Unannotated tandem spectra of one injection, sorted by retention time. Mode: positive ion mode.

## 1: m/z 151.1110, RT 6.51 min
BEGIN PEAKS
123.1155  100
151.1102  56
105.0683  22
109.0645  17
133.0956  14
107.0862  13
109.1004  9
124.1170  7
113.9628  7
102.0332  7
123.0804  6
115.0527  5
108.0491  5
135.0448  4
END PEAKS

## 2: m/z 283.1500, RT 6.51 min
BEGIN PEAKS
243.0506  100
159.0658  38
123.1149  21
244.0528  15
187.0609  10
109.0996  9
118.0639  8
215.0557  8
102.0327  8
133.0994  6
151.1106  6
258.0727  5
111.0189  5
105.0679  5
110.0179  5
160.0686  4
212.0682  4
END PEAKS

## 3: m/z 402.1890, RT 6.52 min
BEGIN PEAKS
384.1753  100
402.1857  54
352.1496  41
385.1787  28
370.1596  22
353.1513  11
366.1641  11
318.1703  10
259.1290  10
334.1384  6
324.1545  6
386.1823  6
371.1644  6
301.1402  4
END PEAKS

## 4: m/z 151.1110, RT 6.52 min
BEGIN PEAKS
109.0630  100
107.0823  95
123.0792  59
105.0662  45
145.0604  37
115.9633  36
133.0987  34
115.0555  26
127.0522  25
147.0829  20
124.0185  20
113.9584  19
128.0571  18
118.8424  14
128.0663  13
137.0609  13
104.0527  12
103.0152  12
END PEAKS

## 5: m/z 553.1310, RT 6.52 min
BEGIN PEAKS
271.0569  100
475.0944  68
499.0940  42
259.0566  36
273.0717  35
247.0574  33
272.0591  29
517.1051  27
235.0572  21
277.0638  20
476.0994  20
287.0479  16
457.0849  13
518.1093  13
458.0881  11
245.0773  10
460.0730  10
471.0975  9
END PEAKS

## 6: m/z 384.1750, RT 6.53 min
BEGIN PEAKS
123.1144  100
143.0820  84
156.0892  79
119.0827  74
105.0680  73
129.0672  72
165.0663  67
145.0607  67
128.0587  67
141.0658  60
169.0947  53
153.0658  52
117.0672  51
193.0971  48
197.0914  48
159.0767  47
115.0521  46
167.0799  46
END PEAKS

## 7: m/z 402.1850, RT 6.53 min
BEGIN PEAKS
384.1750  100
352.1493  49
402.1853  49
385.1774  28
370.1588  19
353.1513  12
259.1282  11
334.1388  9
324.1543  9
230.0773  5
366.1642  5
371.1623  5
356.1786  5
335.1226  5
301.1396  5
386.1794  4
309.1437  4
END PEAKS

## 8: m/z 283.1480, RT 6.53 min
BEGIN PEAKS
243.0484  100
283.1467  28
258.0716  20
223.1269  11
244.0560  7
240.0963  6
268.0538  6
109.0993  6
256.0547  5
123.1159  4
END PEAKS

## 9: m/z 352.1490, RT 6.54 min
BEGIN PEAKS
119.0842  100
147.0781  96
199.1100  86
143.0828  80
189.0882  79
284.1230  60
159.0778  59
228.0994  55
171.0760  55
145.0627  54
124.0381  52
221.0915  52
181.0993  49
223.1051  49
251.1018  47
197.0929  46
121.0640  43
211.1071  43
END PEAKS

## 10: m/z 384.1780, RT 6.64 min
BEGIN PEAKS
352.1518  100
324.1570  76
230.0802  70
384.1778  51
199.1105  49
284.1276  43
334.1411  40
102.0339  40
111.0196  33
239.1070  32
307.1322  30
110.0197  30
227.1064  29
306.1470  26
267.1006  26
251.1058  26
353.1566  25
289.1227  25
END PEAKS

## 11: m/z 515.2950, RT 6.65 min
BEGIN PEAKS
109.1012  100
133.1001  64
105.0691  40
127.0395  26
139.1107  18
127.1106  18
109.0276  17
131.0840  15
231.0642  15
151.1089  14
123.1173  14
259.0589  13
107.0878  12
110.1010  12
171.1190  11
196.0470  10
255.0641  10
201.0563  10
END PEAKS

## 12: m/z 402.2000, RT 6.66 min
BEGIN PEAKS
184.0873  100
143.0846  99
156.0922  91
171.0796  66
159.0791  60
199.1113  59
171.1160  51
166.0763  47
128.0613  41
169.0642  36
165.0697  35
141.0684  31
157.0979  31
119.0489  30
131.0861  29
181.0996  29
129.0691  29
158.0722  28
END PEAKS

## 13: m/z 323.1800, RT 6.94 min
BEGIN PEAKS
109.0615  100
137.0555  84
133.0605  56
105.0664  50
147.0753  47
194.0878  37
111.0049  36
102.0306  34
111.0159  32
109.0984  23
107.0830  22
119.0819  22
193.0796  18
161.0554  17
110.0179  17
123.0766  16
180.0721  16
101.0207  15
END PEAKS

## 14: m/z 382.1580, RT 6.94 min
BEGIN PEAKS
165.0668  100
124.0003  99
143.0803  66
156.0888  66
105.0672  56
128.0602  55
115.0516  54
153.0668  53
141.0660  52
166.0736  51
155.0815  48
179.0815  46
131.0813  42
167.0812  41
119.0825  39
171.0764  38
117.0677  38
196.0826  37
END PEAKS

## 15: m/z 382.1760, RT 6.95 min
BEGIN PEAKS
352.1456  100
350.1302  83
322.1384  51
334.1355  45
304.1272  39
199.1071  36
227.1005  33
354.1620  29
306.1414  28
324.1502  24
218.0768  24
190.0824  23
332.1207  21
351.1349  19
257.1120  18
353.1504  16
291.1300  14
366.1612  14
END PEAKS

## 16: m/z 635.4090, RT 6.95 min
BEGIN PEAKS
617.3874  100
607.4032  74
522.3170  66
421.2708  53
618.3919  47
423.2507  40
608.4067  31
523.3177  24
590.3782  21
536.3320  19
322.2053  16
494.3222  15
422.2729  14
310.1696  13
393.2769  12
424.2533  9
619.3957  8
534.3536  7
END PEAKS

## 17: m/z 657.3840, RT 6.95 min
BEGIN PEAKS
657.3818  100
585.3618  2
528.3405  1
635.4023  1
629.3918  1
END PEAKS

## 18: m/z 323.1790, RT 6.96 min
BEGIN PEAKS
102.0306  100
109.0614  65
105.0664  61
110.0163  56
111.0165  38
133.0602  36
112.0151  29
119.0820  26
137.0548  26
141.0651  25
147.0758  25
128.0574  24
101.0209  23
117.0666  20
103.0529  19
115.0518  18
129.0652  18
123.0754  17
END PEAKS

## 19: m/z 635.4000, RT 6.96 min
BEGIN PEAKS
635.3979  100
617.3880  72
607.4028  44
522.3155  41
618.3889  32
421.2693  30
423.2503  24
608.4066  20
322.2040  13
523.3186  12
590.3780  11
422.2744  9
310.1680  9
536.3289  8
494.3232  7
591.3799  6
393.2742  6
619.3902  5
END PEAKS

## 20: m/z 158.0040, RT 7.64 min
BEGIN PEAKS
111.0217  100
102.0355  85
110.0226  78
120.0267  23
112.0202  21
141.9602  11
115.0555  9
130.0111  7
128.9552  6
113.9639  6
123.1205  6
105.0721  5
109.1014  5
124.0830  5
111.9875  5
123.0832  5
END PEAKS

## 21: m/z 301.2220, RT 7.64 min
BEGIN PEAKS
197.1365  100
147.0841  57
155.0881  47
187.1151  38
198.1405  32
169.1030  31
105.0713  19
159.0853  14
121.1027  13
182.1116  13
157.1045  13
129.0709  12
117.0709  12
119.0899  12
199.1498  12
171.1208  10
211.1569  10
260.1794  10
END PEAKS

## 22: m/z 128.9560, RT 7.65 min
BEGIN PEAKS
113.9658  100
115.9638  46
117.9601  41
105.0708  33
102.0147  30
120.0249  23
115.0521  14
111.9703  11
112.0165  9
111.0182  7
107.0526  6
106.0740  6
114.9712  6
119.1031  6
117.0765  6
END PEAKS

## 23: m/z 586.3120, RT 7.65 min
BEGIN PEAKS
350.1378  100
251.1058  48
350.1487  44
304.1400  44
382.1709  42
227.1108  40
199.1145  37
544.2805  34
364.1563  30
227.1017  25
147.0789  24
400.1746  23
332.1328  22
383.1695  22
305.1418  21
278.1595  20
354.1741  20
171.0845  19
END PEAKS

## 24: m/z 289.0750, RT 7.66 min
BEGIN PEAKS
111.0224  100
102.0353  81
110.0211  53
231.0324  33
112.0192  30
228.0455  27
201.0582  26
219.0711  21
243.0682  20
187.0428  18
200.0506  17
256.0399  17
246.0544  16
105.0731  16
125.9876  15
176.0482  15
215.0749  14
111.0399  14
END PEAKS

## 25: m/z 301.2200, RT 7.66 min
BEGIN PEAKS
301.2167  100
285.0440  22
287.0412  9
267.0783  8
285.2211  5
261.0462  5
269.0757  3
287.0575  3
286.0473  3
286.2299  2
261.1417  2
255.2104  2
245.0144  2
189.0927  2
213.1678  1
242.0829  1
263.1630  1
280.1328  1
END PEAKS

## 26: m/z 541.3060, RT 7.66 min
BEGIN PEAKS
541.3013  100
373.1876  5
374.1899  2
209.1529  1
187.0247  1
303.2342  1
355.1319  1
130.1591  1
285.0826  1
501.2149  1
491.3081  1
283.0983  1
224.2778  1
235.1421  1
277.1089  1
169.0534  1
207.1445  1
412.2427  1
END PEAKS

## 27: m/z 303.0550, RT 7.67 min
BEGIN PEAKS
303.0558  100
285.0447  26
267.0792  14
287.0397  12
261.0455  6
285.2213  6
189.0931  5
269.0783  5
268.0846  5
242.0828  5
263.0442  5
287.0516  5
225.0768  4
263.0605  4
229.1599  3
262.0441  2
227.0645  2
289.0394  2
END PEAKS

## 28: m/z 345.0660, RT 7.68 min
BEGIN PEAKS
215.1088  100
235.0546  81
219.9908  70
250.0767  65
217.9917  57
220.9957  42
249.0692  35
189.0943  34
237.0496  32
219.0014  32
214.1016  25
207.0595  23
222.0437  19
216.1113  17
252.0783  16
251.0819  16
190.1020  16
265.0998  14
END PEAKS

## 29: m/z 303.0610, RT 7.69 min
BEGIN PEAKS
263.0587  100
229.1654  60
220.9996  60
201.0774  52
219.0027  52
285.2274  50
247.0638  49
189.0934  47
235.0681  44
259.0621  41
225.0810  39
107.0876  37
214.0919  35
259.2105  34
204.1200  33
250.0751  31
235.0578  29
149.0981  27
END PEAKS

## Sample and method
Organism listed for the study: Fungus from Brazilian amazon
Mass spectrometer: Xevo G2-S QTof
Sample: setting: Brazilian Amazon; method: Xevo G2-S QTof
Title: Metabolomic of Fungus from Brazilian amazon
